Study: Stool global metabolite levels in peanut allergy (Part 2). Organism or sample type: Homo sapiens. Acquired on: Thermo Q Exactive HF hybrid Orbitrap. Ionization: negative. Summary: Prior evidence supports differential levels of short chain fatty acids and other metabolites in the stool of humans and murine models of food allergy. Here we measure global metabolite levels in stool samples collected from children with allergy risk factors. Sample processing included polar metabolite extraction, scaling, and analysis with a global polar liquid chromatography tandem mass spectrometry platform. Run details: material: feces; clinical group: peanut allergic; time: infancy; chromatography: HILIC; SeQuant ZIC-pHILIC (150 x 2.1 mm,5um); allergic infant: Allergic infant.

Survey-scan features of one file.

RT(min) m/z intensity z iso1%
7.96 207.0501 9.8e5 1 9
7.96 321.0998 8.1e5 1 12
7.96 211.1084 6.9e5 1 12
7.98 163.0605 4.1e7 1 5
7.98 297.0828 4.5e6 1 8
7.98 130.0593 6.3e5 - -
8.01 147.0293 1.8e6 - -
8.01 185.0563 1.1e6 1 9
8.01 137.1038 9.1e5 - -
8.01 187.0720 6.1e5 1 4
8.04 130.1136 5.1e5 - -
8.07 144.0295 3.4e6 1 3
8.07 139.0064 1.8e6 - -
8.07 563.1470 6.4e5 1 19
8.07 130.0600 5.0e5 - -
8.10 241.1080 1.1e6 1 10
8.10 193.0714 9.5e5 1 7
8.13 264.9762 4.9e5 - -
8.16 146.0452 2.6e6 1 4
8.16 339.0932 2.2e6 1 12
8.16 287.1250 7.3e5 1 15
8.16 181.0947 6.8e5 1 10
8.18 181.0501 6.8e7 1 10
8.18 135.0443 6.9e6 1 4
8.18 265.1358 1.1e6 1 10
8.18 250.0945 9.4e5 1 11
8.18 335.0622 7.3e5 - -
8.21 119.0340 1.8e7 1 2
8.21 181.0066 7.0e5 1 6
8.21 265.1318 5.6e5 - -
8.24 265.0568 1.6e8 1 10
8.24 148.0430 2.0e7 - -
8.24 531.1208 7.1e6 1 15
8.24 159.0768 6.3e6 1 3
8.24 205.0350 4.3e6 1 6
8.24 287.0384 5.8e5 1 14
8.24 150.0389 5.1e5 - -
8.27 203.0823 1.3e7 1 8
8.27 124.9905 2.3e6 - -
8.27 189.0400 1.2e6 1 7
8.27 391.0553 5.4e5 1 18
8.27 154.0569 4.8e5 - -
8.27 112.9866 4.3e5 - -
8.32 265.1325 5.2e5 - -
8.32 170.0567 4.8e5 - -
8.35 185.0216 6.4e5 - -
8.40 214.0831 4.8e6 1 4
8.40 174.0768 7.6e5 1 6
8.40 184.0723 5.9e5 1 9
8.44 173.0563 7.9e5 1 4
8.44 71.0127 5.0e5 - -
8.46 179.0556 1.3e7 1 3
8.46 260.0777 5.1e5 1 10
8.52 159.0656 7.7e6 1 4
8.52 189.0877 3.5e6 1 3
8.52 215.0672 3.0e6 1 4
8.55 75.0077 1.2e6 - -
8.58 170.9965 1.3e6 - -
8.58 219.0773 7.1e5 1 10
8.60 147.0292 6.0e6 1 2
8.63 151.0254 3.1e7 1 5
8.63 149.0448 7.0e6 1 3
8.63 129.0185 2.7e6 1 2
8.63 188.0673 1.3e6 1 4
8.63 241.0941 6.1e5 1 9
8.66 229.0829 4.7e6 1 5
8.66 223.0722 1.5e6 1 3
8.66 145.0613 7.0e5 1 5
8.66 333.0956 6.8e5 1 10
8.66 447.1523 5.0e5 1 22
8.69 171.0519 5.9e5 - -
8.74 171.0407 7.7e5 1 5
8.76 191.0193 5.2e6 1 3
8.76 200.0674 8.4e5 1 5
8.79 219.0985 2.0e6 1 5
8.79 193.0714 1.4e6 1 4
8.84 185.0564 1.7e6 1 4
8.89 274.0935 1.9e6 1 7
8.89 197.0122 1.1e6 - -
8.91 249.0617 2.4e7 1 10
8.91 439.0736 7.6e6 1 10
8.91 219.0327 2.9e6 - -
8.91 251.0773 2.1e6 1 7
8.91 187.0357 8.0e5 1 5
8.99 163.0605 3.8e6 1 3
9.01 471.0995 1.5e6 1 15
9.06 116.0931 4.7e5 - -
9.12 222.0405 1.2e6 - -
9.14 116.0707 4.0e7 1 4
9.14 119.0341 1.9e6 - -
9.14 191.0556 7.8e5 1 7
9.17 145.0612 5.9e5 - -
9.17 282.0844 5.8e5 1 13
9.17 149.0773 5.6e5 - -
9.17 116.0937 4.5e5 - -
9.19 149.0447 5.0e7 1 4
9.19 105.0183 6.5e6 1 1
9.19 216.0874 1.8e6 1 8
9.19 299.0982 1.2e6 1 12
9.19 215.1397 9.8e5 1 8
